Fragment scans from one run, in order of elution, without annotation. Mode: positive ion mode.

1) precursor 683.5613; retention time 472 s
{"MZ": [112.031,121.037,223.054,231.149,350.267,350.769,351.270,353.275,354.279,355.281,387.252], "height": [39,15,23,152,286,122,36,999,221,25,17]}

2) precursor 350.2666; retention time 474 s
{"MZ": [81.072,85.102,93.024,95.088,99.025,105.038,112.031,113.033,121.037,131.005,149.016,167.028,223.054,224.056,231.151,295.201,313.214,314.218,331.154,331.225,332.227], "height": [44,37,115,70,51,66,587,41,189,401,656,263,438,38,77,114,263,52,39,999,227]}

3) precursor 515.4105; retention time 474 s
{"MZ": [95.088,109.103,112.032,121.036,131.006,149.016,167.026,223.055,231.149,313.216,331.221,332.227,349.231,350.267,350.770,351.275,387.248,388.264,405.265,406.271,513.366,515.403], "height": [47,35,628,150,39,67,67,307,602,100,253,50,40,526,228,45,184,40,71,43,59,999]}

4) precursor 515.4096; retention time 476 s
{"MZ": [105.037,112.031,121.036,131.007,167.027,223.054,231.149,232.153,240.155,313.212,331.225,332.227,350.266,350.770,351.272,351.770,387.250,388.253,405.262,512.353,513.368,515.404], "height": [41,250,36,58,63,216,397,47,74,115,298,49,507,268,54,43,178,41,43,35,70,999]}

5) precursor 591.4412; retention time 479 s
{"MZ": [81.073,393.361,411.372,412.376,413.379,429.382,430.388,589.442], "height": [11,22,999,324,54,39,13,108]}

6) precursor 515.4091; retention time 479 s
{"MZ": [112.032,121.035,131.006,149.015,167.026,223.053,231.150,240.151,313.215,313.283,331.223,332.221,349.235,350.267,350.770,351.268,387.253,388.259,405.260,513.321,513.392,515.403], "height": [236,63,137,119,94,185,427,73,142,137,358,108,73,596,399,81,172,78,97,64,104,999]}

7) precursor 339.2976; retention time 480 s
{"MZ": [67.057,69.073,81.073,83.089,93.073,95.088,97.065,97.104,105.037,107.089,109.104,111.081,121.104,123.120,125.099,135.120,139.116,149.137,163.080,265.258,337.113,339.297], "height": [95,171,137,141,249,334,76,282,214,199,212,86,192,113,71,330,113,178,200,96,936,999]}

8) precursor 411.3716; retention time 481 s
{"MZ": [97.105,107.051,135.120,147.121,149.134,157.103,355.199,393.366,394.358,411.373], "height": [76,83,121,75,114,98,165,101,80,999]}

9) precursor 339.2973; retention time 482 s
{"MZ": [67.058,69.072,79.057,81.073,83.088,93.073,95.088,97.068,97.104,105.037,107.088,109.104,121.104,123.120,135.119,137.136,139.115,149.135,163.078,265.259,337.111,339.298], "height": [75,200,152,297,462,278,382,85,212,138,248,200,406,83,400,71,109,210,167,106,617,999]}

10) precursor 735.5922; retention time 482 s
{"MZ": [112.031,184.077,244.157,339.231,376.283,376.785,377.285,379.291,380.294,381.298,733.468], "height": [23,25,89,13,227,112,32,999,220,28,12]}

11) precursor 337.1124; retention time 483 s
{"MZ": [67.056,69.066,79.055,81.072,83.087,93.072,95.089,97.103,98.977,107.085,109.068,109.104,121.104,123.121,125.099,135.121,335.347,337.112], "height": [32,47,31,44,43,67,93,66,27,29,37,100,92,31,43,77,47,999]}

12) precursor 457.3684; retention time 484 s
{"MZ": [121.103,133.104,147.120,149.134,161.140,173.138,175.153,187.153,193.161,215.146,233.161,355.202,403.346,419.343,421.356,422.359,437.352,438.352,439.367,440.370,455.362,457.362], "height": [32,26,19,22,29,30,44,29,37,30,21,26,39,26,274,103,145,40,119,31,999,422]}

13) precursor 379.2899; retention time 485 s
{"MZ": [112.031,149.014,339.224,340.227,379.289], "height": [51,86,61,107,999]}

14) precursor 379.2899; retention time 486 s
{"MZ": [95.087,107.088,112.032,131.007,149.016,167.028,339.229,340.234,357.241,358.242,379.291], "height": [47,62,54,93,77,76,313,161,93,84,999]}

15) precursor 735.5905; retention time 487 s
{"MZ": [244.156,376.282,376.784,377.284,379.290,380.294,381.297], "height": [12,103,57,16,999,245,33]}

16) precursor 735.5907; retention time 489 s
{"MZ": [184.078,244.156,337.114,376.282,376.786,377.287,379.291,380.294,381.295,733.469,733.512], "height": [83,15,12,130,60,22,999,251,29,23,13]}

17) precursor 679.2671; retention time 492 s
{"MZ": [337.052,337.113,338.115,365.145,366.147,367.150,514.427,676.458,677.470], "height": [12,521,75,999,206,33,18,14,24]}

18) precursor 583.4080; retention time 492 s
{"MZ": [117.092,149.063,175.138,263.001,267.160,313.202,331.215,337.110,389.264,447.305,580.406,581.414,583.408], "height": [24,15,17,36,33,17,14,17,30,31,24,32,999]}

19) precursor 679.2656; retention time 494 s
{"MZ": [184.078,263.003,337.052,337.112,338.114,365.144,366.150,367.152,677.463], "height": [12,12,13,440,92,999,222,24,46]}

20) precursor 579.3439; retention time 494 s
{"MZ": [152.998,162.982,180.994,191.015,199.005,216.995,219.009,235.005,236.011,237.058,244.990,245.993,263.001,264.006,281.013,291.070,293.122,319.065,337.072,375.129,393.140,449.205], "height": [96,87,463,27,101,90,85,394,36,99,217,27,999,108,47,38,27,141,36,67,63,100]}

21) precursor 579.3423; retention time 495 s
{"MZ": [152.999,162.984,180.994,199.005,216.994,219.011,235.005,237.057,244.990,263.001,264.004,275.074,281.012,291.068,293.123,319.064,320.067,337.075,347.131,375.127,393.140,449.203], "height": [79,67,473,116,84,75,360,89,229,999,93,32,40,42,36,121,31,31,28,52,61,63]}

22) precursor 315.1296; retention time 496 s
{"MZ": [95.051,105.036,106.039,149.063,150.067], "height": [15,398,36,999,126]}

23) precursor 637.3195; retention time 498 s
{"MZ": [83.052,147.120,161.136,163.020,189.168,239.052,295.116,337.031,338.035,355.042,393.095,394.099,449.159,469.128,470.130,525.192,526.195,527.199,581.256,582.259,583.263,637.320], "height": [11,78,11,12,15,36,25,268,35,12,351,61,15,58,13,306,81,13,999,307,66,397]}

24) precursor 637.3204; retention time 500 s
{"MZ": [147.120,148.124,189.168,239.053,295.115,337.031,338.036,355.042,393.095,394.097,395.102,449.159,469.127,470.136,525.192,526.196,527.198,581.256,582.259,583.265,634.446,637.320], "height": [81,12,18,45,21,272,39,13,379,60,12,13,54,16,331,86,18,999,329,57,19,348]}

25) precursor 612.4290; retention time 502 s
{"MZ": [117.094,157.127,175.134,180.996,233.183,269.141,283.273,284.282,295.232,315.105,331.215,337.116,389.255,447.299,505.342,561.250,609.354,609.419,609.920,610.361,610.431,612.429], "height": [30,9,14,9,9,6,23,7,7,11,8,7,11,8,9,8,33,21,17,18,11,999]}

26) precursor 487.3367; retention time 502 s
{"MZ": [191.183,231.127,484.828,485.355,487.337], "height": [35,32,43,97,999]}

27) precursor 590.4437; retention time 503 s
{"MZ": [87.046,99.081,115.079,117.093,137.109,157.124,175.137,233.178,379.208,395.374,397.226,411.370,412.374,429.382,587.425,588.430,590.445], "height": [187,107,64,394,45,78,214,108,36,34,64,241,94,47,999,414,45]}

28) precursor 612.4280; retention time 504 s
{"MZ": [99.082,117.093,140.071,175.136,180.989,233.178,259.043,269.140,283.267,315.104,331.218,333.108,337.109,389.177,447.309,505.342,609.348,609.434,610.350,610.428,610.496,612.428], "height": [14,29,12,18,18,11,14,17,20,18,15,11,22,11,20,12,54,30,42,15,12,999]}

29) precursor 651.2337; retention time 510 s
{"MZ": [309.284,310.288,337.111,338.114,339.115,648.435,648.944], "height": [126,27,999,196,25,11,10]}

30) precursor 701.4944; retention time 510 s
{"MZ": [133.086,175.135,184.077,310.280,337.113,365.142,389.243,439.386,699.469,699.974,701.492], "height": [32,40,358,25,30,64,30,24,210,127,999]}

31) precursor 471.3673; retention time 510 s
{"MZ": [95.089,121.102,123.120,133.106,149.136,203.182,247.175,425.353,453.344,469.327,469.372,471.374], "height": [83,101,53,62,66,85,58,59,67,88,264,999]}

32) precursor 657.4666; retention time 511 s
{"MZ": [77.007,117.039,118.040,227.134,309.284,310.285,336.179,338.107,355.195,372.231,598.569,654.453,654.602,655.444,655.483,655.950,657.466], "height": [21,168,40,21,30,30,40,32,21,29,26,58,33,67,55,29,999]}

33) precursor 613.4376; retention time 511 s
{"MZ": [297.227,309.286,311.295,317.178,328.233,427.366,595.559,610.358,610.411,610.468,611.417,611.920,613.440], "height": [13,13,14,12,11,20,28,31,17,14,164,82,999]}

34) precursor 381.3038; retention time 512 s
{"MZ": [109.103,131.002,135.121,143.000,149.012,155.004,157.020,167.041,171.032,174.993,176.989,185.015,187.008,189.008,190.014,191.004,199.031,203.025,205.022,245.072,338.352,381.304], "height": [85,97,86,126,69,75,148,110,64,229,74,246,79,325,84,111,128,188,107,72,138,999]}

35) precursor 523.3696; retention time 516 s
{"MZ": [109.104,209.082,211.099,267.129,309.285,313.279,483.361,521.227,521.353,523.370], "height": [34,36,62,22,69,40,17,16,574,999]}

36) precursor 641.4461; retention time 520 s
{"MZ": [115.079,117.094,149.061,157.105,175.134,283.267,303.151,305.163,313.199,325.207,331.217,337.111,447.299,505.338,563.387,571.409,621.434,638.458,639.398,639.458,641.449], "height": [19,22,17,15,21,33,14,18,19,35,28,47,40,19,23,21,39,30,16,25,999]}

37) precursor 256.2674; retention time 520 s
{"MZ": [70.066,83.087,84.083,95.088,98.100,238.259,256.269], "height": [73,45,117,35,47,104,999]}

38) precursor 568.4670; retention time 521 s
{"MZ": [81.072,102.092,121.102,123.119,124.122,149.063,149.135,282.282,300.299,311.300,312.303,328.325,329.331,368.358,369.362,370.364,394.373,395.374,565.379,566.385,568.468], "height": [26,65,12,187,22,42,11,15,10,242,53,23,12,999,256,26,64,21,21,12,340]}

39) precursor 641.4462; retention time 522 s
{"MZ": [115.078,135.119,175.136,303.144,325.206,337.108,338.114,389.257,638.359,638.489,638.528,639.418,639.463,641.445], "height": [53,30,26,39,124,73,26,27,26,37,42,69,53,999]}

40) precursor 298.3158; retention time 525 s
{"MZ": [70.070,102.095,238.258,256.268,257.272,298.317], "height": [56,56,37,819,131,999]}

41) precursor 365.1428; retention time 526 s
{"MZ": [81.073,93.073,95.087,105.071,107.088,109.104,117.073,121.103,123.119,131.085,133.104,135.121,143.090,145.104,147.120,157.105,159.121,161.136,173.135,199.150,213.165,365.143], "height": [90,64,111,81,99,129,61,77,58,65,215,88,52,348,245,50,332,111,103,119,86,999]}

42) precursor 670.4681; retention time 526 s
{"MZ": [99.082,117.093,157.108,175.134,186.125,233.179,264.276,280.265,298.283,365.146,389.259,390.260,505.357,545.375,650.622,667.401,667.462,667.522,668.446,668.523,670.470], "height": [7,34,13,16,9,18,8,12,10,16,13,8,9,8,20,9,24,38,9,14,999]}

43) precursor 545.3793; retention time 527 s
{"MZ": [140.077,145.105,157.126,175.134,233.077,337.111,338.118,411.372,524.853,542.362,542.456,543.363,543.438,545.378], "height": [9,7,20,8,9,50,15,15,7,10,10,16,10,999]}

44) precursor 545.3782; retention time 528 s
{"MZ": [115.078,157.125,215.168,223.133,233.089,337.110,371.252,429.297,524.349,524.855,542.364,543.386,543.432,545.378], "height": [10,37,9,6,8,36,9,7,10,14,18,9,10,999]}

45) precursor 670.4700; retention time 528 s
{"MZ": [117.092,157.105,175.137,186.129,233.177,262.260,280.268,313.205,331.216,389.260,429.290,447.307,505.341,563.383,621.435,650.629,651.624,667.398,667.447,667.525,668.527,670.470], "height": [29,10,13,10,14,6,8,12,9,10,8,9,15,11,5,12,5,7,8,15,11,999]}

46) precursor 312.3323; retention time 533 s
{"MZ": [88.078,105.035,149.062,150.066,242.293,310.318,312.332], "height": [120,79,260,9,11,40,999]}

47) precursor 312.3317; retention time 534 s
{"MZ": [71.050,88.078,105.035,130.122,149.062,150.065,242.291,310.314,312.332], "height": [16,171,95,10,254,13,9,35,999]}

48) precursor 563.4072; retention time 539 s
{"MZ": [81.032,99.082,115.076,117.094,157.125,158.128,175.134,215.170,233.179,249.114,295.191,309.334,310.317,353.236,371.245,423.318,429.293,430.297,469.324,487.333,527.367,561.386], "height": [130,176,235,166,999,74,74,118,55,54,151,65,65,160,228,53,187,81,170,176,80,673]}

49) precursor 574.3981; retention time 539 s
{"MZ": [95.089,157.127,161.134,257.034,261.114,337.109,353.236,365.139,371.251,429.290,553.377,554.386,554.435,571.446,572.391,572.460,574.399], "height": [6,34,7,12,28,42,6,14,6,6,6,6,6,10,7,10,999]}

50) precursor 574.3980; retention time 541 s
{"MZ": [99.081,157.125,261.113,337.109,338.123,365.140,366.150,553.375,553.882,554.385,571.425,572.375,572.436,574.398], "height": [15,37,23,39,13,9,11,16,10,11,64,11,24,999]}

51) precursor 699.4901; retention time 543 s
{"MZ": [99.084,115.078,117.092,118.096,157.107,175.135,184.076,186.127,233.177,313.204,331.216,389.257,447.300,448.299,505.342,506.345,563.388,621.427,679.473,696.475,697.481,699.489], "height": [8,10,31,8,14,31,48,16,11,12,14,20,25,8,10,10,22,14,13,20,13,999]}

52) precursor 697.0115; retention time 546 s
{"MZ": [99.083,115.077,117.091,133.086,175.133,185.122,186.127,227.129,321.066,337.112,387.244,389.258,415.240,447.301,505.345,509.388,563.390,621.430,679.479,693.459,694.469,695.478], "height": [232,689,471,200,410,277,198,200,249,243,230,288,290,416,365,218,239,204,271,999,744,489]}

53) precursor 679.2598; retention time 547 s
{"MZ": [87.046,115.076,117.092,137.111,157.124,175.134,294.280,312.296,313.297,321.059,337.110,338.113,339.119,365.141,366.146,367.147,520.515,538.527,539.531,540.532,677.398,677.459], "height": [13,26,13,16,18,16,15,63,17,13,481,120,22,999,225,31,25,556,201,40,30,62]}

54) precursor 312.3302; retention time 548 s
{"MZ": [83.086,88.077,102.093,105.036,116.971,135.084,141.985,149.062,150.067,312.332], "height": [23,25,68,195,56,50,21,566,32,999]}

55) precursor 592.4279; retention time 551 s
{"MZ": [81.033,97.066,99.081,115.075,117.093,157.125,158.130,215.169,233.178,273.210,295.193,353.235,371.250,411.273,429.286,430.292,469.318,487.326,527.366,589.415,590.461,592.433], "height": [88,43,225,175,136,999,123,148,89,62,106,134,140,55,157,63,44,80,83,68,56,68]}

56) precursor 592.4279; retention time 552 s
{"MZ": [81.033,99.083,115.078,117.091,157.124,158.128,175.136,215.168,273.209,295.194,313.198,333.171,353.236,371.241,372.251,429.288,430.293,469.318,527.360,545.372,585.408,589.421], "height": [66,210,167,89,999,148,73,124,93,93,58,67,158,189,67,231,64,98,85,64,62,95]}

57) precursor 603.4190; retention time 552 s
{"MZ": [99.081,115.076,157.125,177.125,215.167,261.112,365.142,366.143,397.389,582.394,582.902,601.386,601.435,603.418], "height": [12,6,39,7,12,9,16,6,6,11,7,6,8,999]}

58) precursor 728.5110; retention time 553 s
{"MZ": [117.093,157.108,175.136,184.075,186.126,233.182,313.203,331.212,389.257,447.300,505.339,563.388,621.427,679.470,724.992,725.403,725.510,725.846,726.181,726.515,726.849,728.511], "height": [48,14,33,32,18,18,13,14,24,26,21,17,23,17,10,10,96,97,55,32,10,999]}

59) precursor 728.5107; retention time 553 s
{"MZ": [117.093,157.106,157.125,175.135,184.077,186.128,233.177,313.204,331.213,389.258,447.303,505.340,563.392,621.425,679.470,725.408,725.510,725.842,726.181,726.513,726.842,728.511], "height": [31,17,12,18,38,20,19,11,11,30,24,30,22,21,19,9,86,90,72,35,14,999]}

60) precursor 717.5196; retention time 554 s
{"MZ": [99.082,115.078,117.093,157.106,157.125,175.135,184.075,186.127,233.178,291.220,313.204,331.215,389.257,390.264,438.297,447.298,448.303,505.341,563.384,564.387,621.427,679.472], "height": [256,238,999,308,323,679,326,261,330,227,294,326,727,210,200,753,256,554,501,186,420,280]}

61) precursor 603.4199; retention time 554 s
{"MZ": [115.078,157.126,215.173,261.104,365.140,371.244,582.402,582.887,600.466,601.410,601.470,603.419], "height": [7,36,7,7,22,6,13,7,7,12,15,999]}

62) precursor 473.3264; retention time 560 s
{"MZ": [106.050,133.107,149.062,249.070,305.135,306.139,307.268,337.108,361.198,362.155,362.199,363.202,417.259,418.267,473.327], "height": [22,23,52,175,530,114,36,23,999,25,196,29,167,60,49]}

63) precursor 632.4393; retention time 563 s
{"MZ": [115.078,157.125,215.169,371.245,429.288,487.332,611.410,629.424,629.504,632.440], "height": [7,39,7,7,7,6,7,8,6,999]}

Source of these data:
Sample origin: Homo sapiens
Mass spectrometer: maXis
Preparation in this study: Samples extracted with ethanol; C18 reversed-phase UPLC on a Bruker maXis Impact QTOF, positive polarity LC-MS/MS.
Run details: material: feces; method: C18 RP-UPLC maXis Impact positive mode; clinical group: healthy late preterm infant
Repository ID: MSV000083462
